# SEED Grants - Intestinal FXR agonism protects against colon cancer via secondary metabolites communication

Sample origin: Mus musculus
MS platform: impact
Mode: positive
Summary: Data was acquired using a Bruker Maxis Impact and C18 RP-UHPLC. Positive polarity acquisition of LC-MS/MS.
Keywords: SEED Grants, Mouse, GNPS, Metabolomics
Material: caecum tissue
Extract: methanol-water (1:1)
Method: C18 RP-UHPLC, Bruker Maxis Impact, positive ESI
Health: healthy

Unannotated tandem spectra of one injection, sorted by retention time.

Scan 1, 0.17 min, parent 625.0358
393.9706 4
455.9878 3
475.9968 4
477.9884 7
540.0062 14
541.0082 3
558.0178 4
622.0289 100
623.0320 39

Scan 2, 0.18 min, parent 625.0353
475.9957 3
477.9897 5
540.0068 16
541.0081 4
558.0194 5
622.0283 100
623.0323 37

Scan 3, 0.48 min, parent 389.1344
103.0545 5
120.0811 100
121.0838 8
131.0494 4
149.0594 3
153.0412 20
162.0549 8
166.0862 32
178.0870 7
223.0823 29
224.0881 4

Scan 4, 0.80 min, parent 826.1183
188.0703 35
189.0733 5
205.0968 10
622.0288 100
623.0306 13

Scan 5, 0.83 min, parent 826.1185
188.0704 33
189.0741 3
205.0977 8
622.0283 100
623.0316 14

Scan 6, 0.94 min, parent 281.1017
84.0821 5
119.0353 11
120.0769 12
130.0904 4
136.0623 100
137.0641 9
145.0621 5
148.0546 4
150.0564 5
154.0989 4
162.0412 34
163.0454 9
174.0614 5
178.0468 5
179.0883 7
186.0855 5
197.1104 4
199.1401 4
208.1047 5
212.0830 5
213.0468 5
223.1078 5
234.1142 5
256.0787 5
262.0734 5
262.0998 5
262.1764 4
279.1000 5

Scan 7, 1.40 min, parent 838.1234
144.0809 16
217.0971 22
622.0277 100
623.0311 10
624.0289 3

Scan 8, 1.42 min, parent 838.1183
144.0804 10
217.0953 18
218.1007 4
622.0286 100
623.0333 12

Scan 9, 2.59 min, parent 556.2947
130.0890 8
174.1374 13
182.0605 11
197.0040 7
209.0903 14
210.0993 9
213.0189 8
213.1230 100
214.1277 11
221.1494 7
226.1269 11
227.1024 35
239.1227 7
245.0370 6
251.1218 14
252.1363 7
281.1794 7
292.0245 9
326.1689 7
348.1007 6
352.1245 6
394.2175 7
444.1768 8
468.2403 7
486.5269 8
524.6785 6
545.5302 7
548.2343 8

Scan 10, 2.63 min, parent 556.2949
110.0961 9
116.0794 9
120.0133 8
124.0375 9
129.1013 10
156.0758 8
173.1234 9
181.0938 9
209.0923 20
213.1235 100
214.1220 15
227.1024 17
231.1206 9
284.0830 8
285.1195 8
298.1968 8
303.1116 9
316.1742 9
344.1791 9
346.1563 10
357.1576 10
365.1567 10
370.7878 8
430.6827 8
446.2256 9
464.1397 13
493.2107 9
532.7108 10

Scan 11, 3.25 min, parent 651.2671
123.0797 6
151.0736 5
177.0545 6
181.0667 6
187.0235 5
204.0740 6
261.1189 10
273.1219 5
274.1310 5
285.1159 9
298.0728 5
302.1300 7
303.1338 73
304.1395 10
305.1421 6
317.0866 5
321.1443 100
322.1481 28
334.1325 5
363.1469 6
371.1352 5
428.1000 6
441.1548 6
450.1911 5
517.1253 5
519.2144 7
564.3016 6
651.2612 6

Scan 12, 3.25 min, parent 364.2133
118.0613 8
123.0442 8
162.0576 9
164.0834 10
166.0858 12
173.1310 7
180.0638 8
190.0317 10
195.0558 8
215.0926 9
230.0356 9
235.1222 7
243.1028 7
243.1317 8
254.1856 8
275.0428 7
276.2069 8
276.9621 7
284.1739 9
288.1645 7
327.2012 7
329.1858 9
331.2349 7
335.0992 7
341.1334 8
345.1933 8
346.2028 8
364.2118 100

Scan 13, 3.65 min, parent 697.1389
120.0813 7
129.1020 32
136.0775 9
157.0967 15
169.1329 28
171.1120 9
185.0922 18
186.0837 5
186.1237 8
191.1185 4
197.1304 10
215.1393 100
219.1067 4
266.1572 5
268.1632 5
284.1614 16
300.1648 4
316.1915 6
327.2035 6
355.1963 21
376.1557 10
387.0677 6
387.2385 6
447.1938 6
502.2621 9
615.3516 6
622.0396 10
686.3806 5

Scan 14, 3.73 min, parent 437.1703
170.0826 3
181.0520 6
187.0796 3
189.1038 3
231.0643 3
291.0687 5
318.0503 3
319.0582 6
337.1000 4
346.0666 4
349.0678 8
350.0724 5
363.0741 4
366.0972 10
378.0972 100
379.1015 21
380.0983 4
420.1421 32
421.1455 15

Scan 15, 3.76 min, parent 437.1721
153.0928 8
167.0728 6
175.0186 6
180.1107 6
204.0482 7
216.0466 12
249.1171 9
260.0423 8
277.0624 8
303.1122 6
306.0588 6
309.0821 6
315.0896 6
318.0520 6
319.0581 7
329.1003 6
344.1368 7
348.1047 7
349.0683 9
350.0667 6
366.0942 19
367.0786 6
378.0973 100
379.1031 22
390.1462 9
420.1426 30
421.1499 12
422.2092 6

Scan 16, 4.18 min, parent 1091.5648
129.0546 5
141.0188 16
147.0625 7
177.1585 5
193.1566 5
201.1629 5
203.1805 8
233.1914 7
263.2052 5
376.2186 5
381.3144 6
403.3517 7
409.3368 5
421.3463 65
422.3436 20
423.3423 5
439.3548 100
440.3606 26
457.3650 24
458.3643 9
553.3856 7
571.4046 8
572.4000 7
589.4323 5
597.3798 7
598.3795 5
615.3929 6
634.4156 5

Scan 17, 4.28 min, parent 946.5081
127.0385 9
141.0183 20
149.1333 7
159.0277 9
163.0598 9
177.1648 8
189.1649 6
199.1504 7
203.1781 6
205.1611 8
219.1704 8
233.1901 7
245.1915 9
327.2693 7
381.3141 10
382.3203 7
403.3376 8
409.3446 10
421.3462 75
422.3521 22
423.3535 10
439.3582 100
440.3592 37
457.3695 22
458.3673 9
571.3983 6
598.3843 6
615.3883 8

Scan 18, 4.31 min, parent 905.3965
132.0649 13
159.1149 10
187.1051 9
201.1264 10
209.0298 10
212.1011 8
227.0702 8
240.1341 10
272.1594 8
296.2011 8
327.0791 8
344.1785 14
390.1635 10
471.1686 8
502.7742 10
517.7457 8
546.1492 10
558.2868 8
594.2847 8
676.3020 8
687.9916 8
711.7181 8
735.6227 8
751.0342 10
876.7388 9
893.9600 8
903.3698 23
905.3936 100

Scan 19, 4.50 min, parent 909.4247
86.0982 13
120.0820 10
129.1038 10
141.0989 8
166.0819 7
187.1414 11
211.1415 9
213.1470 11
228.1399 8
240.1331 8
255.0992 8
279.1178 8
351.2074 9
385.1707 9
385.2714 7
403.1456 10
522.3909 7
643.2628 10
657.2155 8
657.3667 7
720.6600 7
755.8734 7
784.0255 8
784.0739 8
799.3788 8
805.7470 8
837.8707 8
909.4235 100

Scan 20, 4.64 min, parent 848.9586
110.0708 11
136.0812 12
215.1391 21
229.1536 100
243.1353 53
267.1324 9
270.1146 24
271.1118 9
285.1501 8
309.1466 9
341.1699 8
342.2038 12
342.2298 10
343.1976 39
344.1949 16
355.1923 18
356.2117 13
426.2425 9
443.2411 10
471.2451 22
472.2478 19
485.2535 10
527.1946 17
556.3370 9
584.3314 15
601.3018 14
658.3159 9
661.3727 12

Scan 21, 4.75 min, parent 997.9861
129.1021 41
136.0811 22
155.0782 24
159.0876 42
183.1103 21
187.0713 21
197.1303 26
200.1001 19
201.0841 32
204.0854 22
215.1472 25
217.0894 21
229.1555 100
257.1109 22
270.1031 31
323.1041 20
379.2536 20
383.1925 24
511.3440 21
609.3069 20
616.3446 19
647.2562 20
667.3707 34
730.3233 26
771.3961 25
772.3906 26
852.8815 22
885.4577 26

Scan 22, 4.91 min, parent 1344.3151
138.0544 18
159.0928 45
169.0956 12
197.1279 17
204.0878 17
229.1542 100
326.1671 17
343.1954 49
429.1778 12
430.1736 19
439.2521 25
471.2398 11
538.3201 20
543.2207 13
644.2719 24
660.3692 21
661.3735 16
667.3745 22
754.3031 23
772.3217 18
780.4340 13
868.4314 14
885.4411 25
886.4604 15
1113.5955 31
1113.6614 15
1114.5947 26
1273.5759 12

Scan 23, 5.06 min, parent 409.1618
110.0749 7
133.0559 6
135.0017 8
135.1141 6
138.0864 6
145.0988 8
156.0944 6
159.0768 6
162.9568 7
163.1111 7
164.1413 5
175.1476 10
181.1255 5
191.1090 5
199.1120 6
199.1520 6
227.1065 5
231.0061 5
238.1374 6
267.1022 6
289.2019 6
310.2808 6
331.0023 6
332.8720 7
353.2470 6
360.0164 5
400.2118 5
409.1593 100

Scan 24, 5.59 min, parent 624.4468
477.9891 5
540.0054 14
558.0150 4
622.0281 100

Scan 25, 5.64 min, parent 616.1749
95.0853 4
126.9753 5
137.0484 3
142.9460 4
158.0226 4
159.0839 4
181.1447 4
207.0723 4
215.0300 3
294.2766 4
317.0055 4
353.2663 4
381.2592 7
409.1754 4
415.0222 4
468.2276 4
492.2301 3
498.1438 5
503.2884 4
522.0268 4
542.0676 3
557.1628 49
558.1620 11
559.1671 5
604.8156 4
613.3637 4
614.1827 9
616.1757 100

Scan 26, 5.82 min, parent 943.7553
120.0772 6
129.1033 19
132.0783 5
136.0775 9
138.0554 4
187.1075 100
188.1135 5
200.1414 4
201.0845 4
209.0918 14
226.1535 3
228.1335 4
242.1844 3
259.0960 3
297.1528 5
298.1397 10
299.1379 4
300.1566 4
316.1529 9
366.1961 3
442.2187 4
479.7342 3
481.2807 5
499.2834 8
592.2643 4
721.3610 3
849.4130 3
876.1301 3

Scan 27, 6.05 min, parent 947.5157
101.0737 9
120.0830 12
129.1022 56
173.1262 10
181.0976 19
187.1082 100
188.1088 14
198.1243 9
204.0947 11
209.0925 40
210.1230 9
217.0795 8
242.1875 14
254.1174 8
298.1390 12
316.1461 9
428.2458 13
442.2330 9
484.3492 21
487.7414 9
607.2662 13
644.0008 9
646.3546 10
707.3792 10
808.4347 9
868.9725 11
882.7314 9
884.4911 10

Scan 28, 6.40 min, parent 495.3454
86.0980 7
96.0854 7
119.0842 6
142.0892 7
149.1295 6
156.0837 5
159.0485 5
175.1461 7
177.1607 10
202.0392 6
228.1232 5
229.1194 6
231.1704 6
247.1457 8
258.8976 6
270.0003 5
270.9927 5
279.1674 6
289.2206 5
294.8416 6
340.3205 6
359.3002 5
384.3168 6
421.2940 5
445.6655 6
450.3743 5
493.2524 16
495.3397 100

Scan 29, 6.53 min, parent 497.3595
104.1074 21
124.9991 6
135.1205 4
184.0738 100
185.0750 10
187.1462 4
189.1646 4
219.1736 5
258.1064 3
313.2735 5
421.3517 7
439.3518 3
497.3590 92

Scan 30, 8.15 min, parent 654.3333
147.1147 3
239.0468 5
337.0246 20
351.1696 3
393.0864 30
394.0880 6
469.1164 9
525.1824 35
526.1861 7
581.2431 100
582.2452 38
583.2487 4
637.3046 62
638.3096 16
639.2976 4

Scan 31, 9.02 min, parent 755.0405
101.0603 17
115.0774 29
117.0940 34
159.1396 20
175.1319 47
233.1749 41
239.9988 18
256.2241 19
262.8274 19
313.1961 38
329.8584 16
331.2163 23
371.2470 24
374.7599 19
389.2553 100
437.2193 17
447.2932 83
448.2887 34
505.3419 75
563.3825 44
564.3804 29
566.3063 16
619.4005 24
660.5186 19
679.4739 36
680.4650 22
737.5012 44
738.5066 31

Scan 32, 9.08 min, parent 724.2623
101.0716 6
627.1705 5
667.2030 9
669.2091 4
683.2345 100
684.2377 31
685.2312 41
686.2329 10

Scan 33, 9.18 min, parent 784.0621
107.0864 18
115.0836 23
117.0958 19
157.1253 40
175.1304 36
187.1287 24
216.0843 26
233.1767 37
259.1232 19
261.1417 25
266.9044 25
309.2260 32
313.2024 38
371.2365 27
389.2537 100
439.9301 19
447.2982 65
448.2953 37
464.7184 26
505.3310 80
522.6774 19
561.3632 30
563.3798 69
564.3730 34
621.4240 86
679.4709 37
681.4653 18
737.5054 45

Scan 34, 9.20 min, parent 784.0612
115.0747 19
117.0881 27
175.1334 50
177.1204 18
215.1435 16
233.1768 49
255.1523 14
291.2229 37
313.1925 16
339.1545 16
371.2452 18
373.2546 18
387.2417 16
389.2515 54
410.7430 15
425.3165 17
445.2864 15
447.2972 48
505.3361 100
506.3637 24
563.3798 77
564.3724 16
621.4158 24
679.4504 23
680.4746 24
736.4951 15
737.5074 28
738.5125 27

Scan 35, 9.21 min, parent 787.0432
115.0719 5
175.1332 5
191.1314 5
214.1311 5
284.8142 6
313.1945 7
329.2082 4
337.8771 4
351.1863 5
389.2481 7
426.7373 6
447.2942 6
505.3373 9
563.3782 9
564.3876 5
619.3839 4
621.4268 22
622.4224 8
679.4739 6
680.4570 6
681.4626 5
702.9207 5
735.4926 6
737.4955 11
738.5109 10
783.7661 5
785.5310 16
787.0400 100

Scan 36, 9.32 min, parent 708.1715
149.1165 7
167.0538 12
188.0275 7
190.0993 7
221.0116 6
225.0650 13
226.0541 8
227.0444 9
284.8108 9
287.0108 11
302.0608 8
303.0658 7
315.0833 7
324.8429 7
341.0197 8
355.0739 16
356.0600 21
357.0623 8
357.0906 13
358.0687 32
359.0738 9
362.0300 15
371.8627 7
373.0968 8
375.0799 7
420.3728 7
517.1159 7
708.1740 100

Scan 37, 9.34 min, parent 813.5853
99.0828 19
117.0919 71
157.1279 22
175.1338 47
186.1236 28
197.1138 20
233.1764 38
251.1846 23
255.1610 35
291.2169 54
313.1978 45
331.2132 31
349.2569 32
371.2347 41
389.2498 100
447.2906 90
505.3344 73
563.3839 40
565.3851 42
621.4164 98
622.4266 65
677.4415 26
679.4638 48
680.4667 26
737.5067 72
793.4928 19
795.5532 36
796.5579 27

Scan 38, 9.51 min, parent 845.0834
117.0922 7
175.1377 3
233.1725 5
244.1678 3
284.8135 3
313.1971 13
331.2121 4
387.2287 3
389.2466 7
390.2472 4
447.2914 10
448.3067 3
505.3383 15
506.3436 6
545.3795 3
563.3768 9
564.3751 3
621.4132 10
622.4207 9
679.4616 18
680.4709 3
737.5053 7
738.5267 6
793.5562 2
795.5426 9
796.5464 3
843.5771 3
845.0831 100

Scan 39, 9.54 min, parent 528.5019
83.0859 5
95.0892 6
98.0542 5
109.1029 5
123.1158 6
135.1229 10
142.9375 9
179.0689 5
184.8840 9
190.9014 10
200.2099 6
223.2025 6
238.2636 6
240.2358 32
240.2689 17
252.2684 73
254.2464 11
256.2617 14
270.2797 64
271.2784 10
288.3003 7
294.2791 12
312.2928 19
313.2920 6
492.4786 43
493.4767 16
510.4896 100
511.4912 26

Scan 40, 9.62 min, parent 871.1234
87.0407 32
115.0723 41
117.0934 37
157.1227 23
175.1360 100
233.1758 38
273.1928 21
291.2174 32
309.2288 18
313.2043 27
371.2357 38
389.2505 74
447.2960 58
505.3325 71
506.3340 30
563.3900 63
621.4236 82
622.4210 45
623.4007 19
677.4501 28
679.4597 81
737.5046 90
738.5214 26
795.5479 76
796.5421 59
835.5689 20
853.5889 63
854.5894 42

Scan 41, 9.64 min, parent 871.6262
115.0791 13
117.0903 46
157.1230 26
175.1337 61
233.1760 53
255.1558 12
313.1908 14
331.2132 25
389.2532 47
390.2543 20
429.2871 13
444.3155 17
447.2956 100
448.2928 12
505.3340 94
563.3768 66
564.3817 22
621.4216 84
679.4710 73
680.4635 35
719.4845 14
737.5057 58
738.5065 35
793.5319 15
795.5432 50
796.5458 40
853.5845 44
854.6211 13

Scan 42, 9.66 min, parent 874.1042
97.0678 4
115.0738 5
117.0918 8
118.0920 4
175.1333 16
186.1239 5
233.1771 9
291.2155 5
331.2076 8
389.2548 23
390.2608 3
447.2898 18
448.2949 9
505.3334 13
563.3751 20
564.3895 7
621.4153 16
677.4417 4
679.4588 17
680.4656 12
737.5043 13
738.5011 5
795.5485 10
796.5506 4
835.5825 4
853.5732 12
854.5931 4
874.1037 100

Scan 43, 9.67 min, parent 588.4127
99.0841 50
117.1018 31
233.1737 56
257.2109 33
264.2670 74
313.1935 49
331.2147 39
380.2431 40
380.7551 36
387.2397 51
389.2521 83
390.2511 31
409.2811 48
409.7789 55
429.2842 48
438.2856 48
447.2898 91
467.3066 57
487.3260 50
496.8422 32
504.3148 49
505.3316 100
506.3426 48
554.8668 45
563.3719 54
574.1949 35
574.8962 31
586.0482 33

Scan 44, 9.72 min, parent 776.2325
115.0763 7
167.0582 12
223.0630 21
224.0664 13
225.0426 16
267.0008 9
268.9828 8
281.0521 13
285.0111 19
297.0834 10
299.0620 65
300.0589 17
301.0596 13
303.0170 20
341.0116 10
355.0691 100
356.0684 30
357.0681 21
359.0294 50
360.0212 7
371.1044 26
372.1103 11
373.0839 12
374.0802 9
429.0855 32
430.0883 12
432.0796 7
445.1165 10

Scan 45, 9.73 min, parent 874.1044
117.0968 10
175.1339 6
186.1225 9
233.1761 9
255.0797 5
277.0094 5
284.8127 10
313.2124 5
331.2098 18
347.2384 6
447.2946 23
448.2950 6
449.3008 5
505.3297 11
563.3919 8
564.4924 8
603.4081 6
607.3889 6
621.4350 11
664.4360 5
679.4534 16
737.4863 5
795.5558 18
796.5487 7
853.6013 10
854.5974 5
872.6034 6
874.1017 100

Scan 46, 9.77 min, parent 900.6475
99.0823 33
117.0919 32
175.1321 100
177.1211 18
233.1743 59
331.2077 57
387.2425 23
389.2563 90
400.2759 19
447.2932 97
448.2967 29
503.3124 30
505.3347 78
506.3385 46
563.3786 81
564.4969 62
565.4916 34
621.4179 84
622.4285 35
679.4625 86
680.4658 67
719.4950 29
737.5071 97
738.5053 20
795.5412 56
851.5620 20
853.5825 50
855.5798 27

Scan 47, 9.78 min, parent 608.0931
117.0899 34
139.0766 19
157.1267 22
184.8913 33
322.2031 22
331.2136 19
351.2301 18
371.2345 27
380.2473 58
389.2535 61
409.7709 27
429.2788 28
447.2980 100
448.2918 37
458.2985 31
467.3107 19
475.0138 18
487.3171 24
496.8418 31
497.3359 20
505.3343 70
525.8731 25
545.3588 25
563.3792 95
564.3824 38
568.9948 27

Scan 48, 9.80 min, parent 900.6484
115.0784 21
117.0891 25
157.1233 15
175.1346 57
233.1735 56
291.2123 13
331.2114 27
389.2523 63
429.2781 21
447.2948 59
448.3071 22
487.3308 13
505.3360 62
563.3751 100
564.3912 22
564.4955 58
565.5010 22
621.4210 52
622.4250 18
677.4402 18
679.4568 63
680.4647 51
737.5012 71
738.5063 26
795.5443 57
796.5505 23
853.5880 42
854.5870 15

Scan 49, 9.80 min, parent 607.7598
115.0797 25
117.0949 46
186.1236 19
263.2039 20
313.2032 49
331.2074 37
380.2455 27
389.2552 70
409.2675 28
429.7829 24
438.7831 28
445.2719 25
447.2948 100
458.8002 22
487.3169 22
496.3325 27
503.3119 23
505.3389 88
506.3258 21
525.3575 25
545.3567 23
561.3629 21
562.3637 27
563.3707 60
564.3767 43
583.3962 31
583.8925 45
603.3954 22

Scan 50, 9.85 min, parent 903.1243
117.0916 6
157.1251 6
175.1343 8
234.1813 5
235.1642 5
255.1541 5
273.1634 4
313.1994 6
331.2163 5
389.2513 11
447.2964 10
448.2970 4
503.3331 5
563.3726 16
564.4944 6
565.4902 4
621.4197 13
622.4288 5
677.4415 6
679.4559 9
680.4532 4
737.4994 12
738.5098 10
795.5406 9
796.5450 6
853.5891 5
854.5963 7
903.1268 100

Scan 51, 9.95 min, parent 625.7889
117.0929 10
291.9343 4
313.1995 8
331.2075 7
380.7493 4
389.2478 13
390.2492 5
400.2610 5
409.2665 6
415.9742 4
438.2826 4
438.7868 4
447.2935 17
467.3128 5
477.9864 5
478.9914 5
496.8306 4
505.3399 12
525.3552 6
540.0113 10
541.0066 14
559.0129 4
563.3820 12
621.4180 12
622.0282 46
622.4193 5
623.0331 100
624.0319 23
